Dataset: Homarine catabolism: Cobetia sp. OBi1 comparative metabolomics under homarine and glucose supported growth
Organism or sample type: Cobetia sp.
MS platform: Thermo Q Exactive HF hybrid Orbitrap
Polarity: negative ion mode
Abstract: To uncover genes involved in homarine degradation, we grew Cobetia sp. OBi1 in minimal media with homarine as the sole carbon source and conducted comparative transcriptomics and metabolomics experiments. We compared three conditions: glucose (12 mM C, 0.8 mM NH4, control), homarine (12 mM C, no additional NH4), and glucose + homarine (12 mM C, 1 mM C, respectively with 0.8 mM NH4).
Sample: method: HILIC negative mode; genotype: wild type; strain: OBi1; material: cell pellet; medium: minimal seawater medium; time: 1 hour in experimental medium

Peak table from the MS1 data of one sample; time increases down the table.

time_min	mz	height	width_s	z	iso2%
18.17	138.940	3.8e4	85	-	-
18.17	199.062	3.4e4	28	-	-
18.19	96.019	3.6e4	10	-	-
18.25	118.941	2.5e5	5	-	-
18.25	267.073	1.9e5	3	-	-
18.25	80.916	1.8e5	6	-	-
18.25	98.955	1.8e5	5	-	-
18.25	141.066	1.6e5	5	-	-
18.25	78.918	1.5e5	6	-	-
18.25	125.899	1.1e5	32	-	-
18.25	208.934	1.0e5	5	-	-
18.25	216.909	8.4e4	5	-	-
18.25	102.055	8.0e4	14	-	-
18.25	132.867	6.2e4	5	-	-
18.25	158.934	6.1e4	11	-	-
18.25	156.996	6.1e4	8	-	-
18.25	210.932	4.8e4	8	-	-
18.25	195.051	4.6e4	8	-	-
18.25	224.906	3.7e4	21	-	-
18.25	241.085	3.3e4	19	-	-
18.25	124.040	3.0e4	46	-	-
18.25	227.202	2.7e4	38	-	-
18.25	84.044	2.7e4	24	-	-
18.26	155.036	3.2e4	28	-	-
18.28	185.083	8.0e4	6	-	-
18.28	165.078	8.0e4	22	-	-
18.28	135.067	6.6e4	8	-	-
18.28	200.094	6.4e4	6	-	-
18.28	93.020	4.7e4	18	-	-
18.28	132.039	3.9e4	8	-	-
18.28	203.057	3.8e4	26	-	-
18.28	199.074	3.6e4	4	-	-
18.28	188.094	3.5e4	8	-	-
18.28	124.014	3.3e4	6	-	-
18.28	217.073	3.2e4	6	-	-
18.28	229.084	3.2e4	10	-	-
18.28	94.963	2.7e4	23	-	-
18.30	96.976	2.7e5	8	-	-
18.30	212.134	3.8e4	9	-	-
18.31	139.937	5.6e4	116	-	-
18.33	170.046	4.0e4	23	-	-
18.33	220.084	3.2e4	26	-	-
18.33	190.062	3.0e4	21	-	-
18.35	61.998	7.9e4	13	-	-
18.37	262.908	3.9e4	58	-	-
18.42	78.972	3.3e4	17	-	-
18.44	134.046	2.8e4	7	-	-
18.45	157.011	7.9e4	16	-	-
18.45	125.071	2.7e4	49	-	-
18.47	158.046	6.4e4	45	-	-
18.47	196.936	2.8e4	8	-	-
18.49	183.004	2.7e4	13	-	-
18.54	98.955	8.9e4	18	-	-
18.54	146.045	8.8e4	13	-	-
18.54	96.984	8.4e4	41	-	-
18.54	134.894	7.3e4	8	-	-
18.54	224.906	3.6e4	8	-	-
18.54	267.073	3.5e4	7	-	-
18.58	99.019	2.5e5	7	-	-
18.58	219.089	3.3e4	11	-	-
18.58	229.084	2.7e4	12	-	-
18.59	94.004	8.1e4	45	-	-
18.59	93.020	5.1e4	12	-	-
18.59	147.056	4.5e4	16	-	-
18.59	129.019	2.8e4	16	-	-
18.61	94.994	2.8e4	71	-	-
18.63	99.019	2.5e5	10	-	-
18.63	68.024	4.5e4	14	-	-
18.63	224.930	3.8e4	101	-	-
18.63	218.068	3.6e4	27	-	-
18.63	131.043	3.2e4	42	-	-
18.63	180.041	3.2e4	26	-	-
18.63	121.059	2.9e4	25	-	-
18.65	143.107	7.6e4	225	-	-
18.65	212.016	4.4e4	11	-	-
18.65	198.023	3.3e4	5	-	-
18.65	358.881	3.2e4	32	-	-
18.66	128.009	3.2e4	56	-	-
18.68	61.001	2.1e5	6	-	-
18.68	164.046	1.2e5	35	-	-
18.68	140.046	1.1e5	36	-	-
18.68	125.899	7.6e4	7	-	-
18.68	232.084	4.3e4	42	-	-
18.68	153.066	2.8e4	34	-	-
18.68	84.044	2.8e4	34	-	-
18.68	176.065	2.7e4	18	-	-
18.70	147.067	2.1e5	45	-	-
18.70	177.078	1.6e5	28	-	-
18.70	116.024	1.5e5	36	-	-
18.70	96.056	1.2e5	193	-	-
18.70	119.060	7.8e4	19	-	-
18.70	191.094	7.0e4	26	-	-
18.70	147.030	6.9e4	21	-	-
18.70	210.079	6.2e4	7	-	-
18.70	225.089	6.2e4	17	-	-
18.70	243.100	4.8e4	40	-	-
18.70	165.041	4.7e4	11	-	-
18.70	61.009	4.7e4	17	-	-
18.70	155.036	4.7e4	22	-	-
18.70	61.027	4.5e4	12	-	-
18.70	172.051	4.3e4	15	-	-
18.70	192.077	4.0e4	39	-	-
18.70	122.071	3.9e4	11	-	-
18.70	188.094	3.7e4	30	-	-
18.70	215.094	3.7e4	26	-	-
18.70	112.051	3.6e4	18	-	-
18.70	148.062	3.6e4	37	-	-
18.70	181.073	3.2e4	32	-	-
18.70	92.026	2.9e4	8	-	-
18.70	123.038	2.9e4	56	-	-
18.70	160.070	2.7e4	9	-	-
18.72	136.948	3.6e4	14	-	-
18.75	135.030	7.8e4	39	-	-
18.75	61.017	5.4e4	11	-	-
18.75	117.020	5.3e4	13	-	-
18.75	169.051	4.2e4	30	-	-
18.75	212.019	3.6e4	14	-	-
18.75	237.089	3.4e4	57	-	-
18.75	108.032	2.9e4	25	-	-
18.77	124.051	2.7e5	104	-	-
18.77	151.062	5.9e4	8	-	-
18.77	158.072	4.5e4	67	-	-
18.77	199.074	3.7e4	30	-	-
18.77	123.067	2.7e4	30	-	-
18.78	90.009	2.7e5	31	-	-
18.78	98.966	2.2e5	17	-	-
18.78	119.024	1.4e5	35	-	-
18.78	172.062	1.2e5	36	-	-
18.78	146.035	1.1e5	43	-	-
18.78	146.072	1.1e5	60	-	-
18.78	190.073	9.5e4	45	-	-
18.78	228.089	6.0e4	8	-	-
18.78	107.037	5.0e4	24	-	-
18.78	204.089	4.2e4	36	-	-
18.78	149.054	4.2e4	37	-	-
18.78	211.074	3.3e4	35	-	-
18.78	242.105	2.8e4	42	-	-
18.80	157.011	7.2e4	38	-	-
18.80	135.019	4.7e4	41	-	-
18.80	172.071	2.8e4	10	-	-
18.83	76.003	1.7e5	34	-	-
18.83	79.029	4.0e4	65	-	-
18.83	100.998	4.0e4	58	-	-
18.83	93.028	3.7e4	29	-	-
18.83	82.048	3.0e4	12	-	-
18.85	139.062	3.1e4	61	-	-
18.85	239.105	2.8e4	63	-	-
18.87	96.976	2.5e5	5	-	-
18.87	146.045	1.4e5	4	-	-
18.87	138.093	1.3e5	26	-	-
18.87	131.082	5.0e4	27	-	-
18.89	125.899	7.3e4	14	-	-
18.90	129.030	8.0e4	165	-	-
18.90	195.086	4.8e4	28	-	-
18.90	94.040	4.3e4	29	-	-
18.90	227.300	3.3e4	47	-	-
18.92	214.082	1.2e5	10	-	-
18.92	115.014	7.7e4	81	-	-
18.92	179.057	6.0e4	36	-	-
18.92	123.030	4.4e4	59	-	-
18.92	112.051	3.1e4	12	-	-
18.92	218.105	2.8e4	24	-	-
18.94	143.035	5.0e4	29	-	-
18.94	187.070	4.3e4	24	-	-
18.94	139.014	3.5e4	48	-	-
18.94	170.046	3.5e4	28	-	-
18.94	311.060	3.5e4	37	-	-
18.94	93.019	3.5e4	18	-	-
18.94	220.084	3.4e4	60	-	-
18.94	118.004	3.3e4	16	-	-
18.94	229.085	3.3e4	12	-	-
18.94	230.068	3.1e4	13	-	-
18.94	182.047	3.0e4	39	-	-
18.94	85.003	2.7e4	44	-	-
18.94	69.016	2.7e4	14	-	-
18.95	96.976	2.6e5	9	-	-
18.95	205.094	1.1e5	29	-	-
18.95	227.303	3.7e4	11	-	-
18.97	137.071	2.8e4	28	-	-
18.97	132.039	2.8e4	35	-	-
18.99	245.087	5.4e4	21	-	-
19.00	136.948	2.8e4	37	-	-
19.02	93.020	3.5e4	12	-	-
19.04	61.002	1.5e5	23	-	-
19.04	61.004	3.1e4	18	-	-
19.06	230.105	3.9e4	88	-	-
19.06	83.032	2.7e4	54	-	-
19.07	96.976	2.6e5	4	-	-
19.07	61.017	6.0e4	9	-	-
19.07	61.026	3.2e4	6	-	-
19.09	224.916	2.9e4	26	-	-
19.11	98.024	2.6e5	6	-	-
19.11	182.109	3.6e4	32	-	-
19.12	146.045	9.4e4	7	-	-
19.14	156.996	2.7e4	10	-	-
19.18	131.044	2.7e4	8	-	-
19.19	61.998	8.1e4	11	-	-
19.21	217.073	3.1e4	48	-	-
19.23	96.976	2.7e5	8	-	-
19.23	123.038	3.1e4	50	-	-
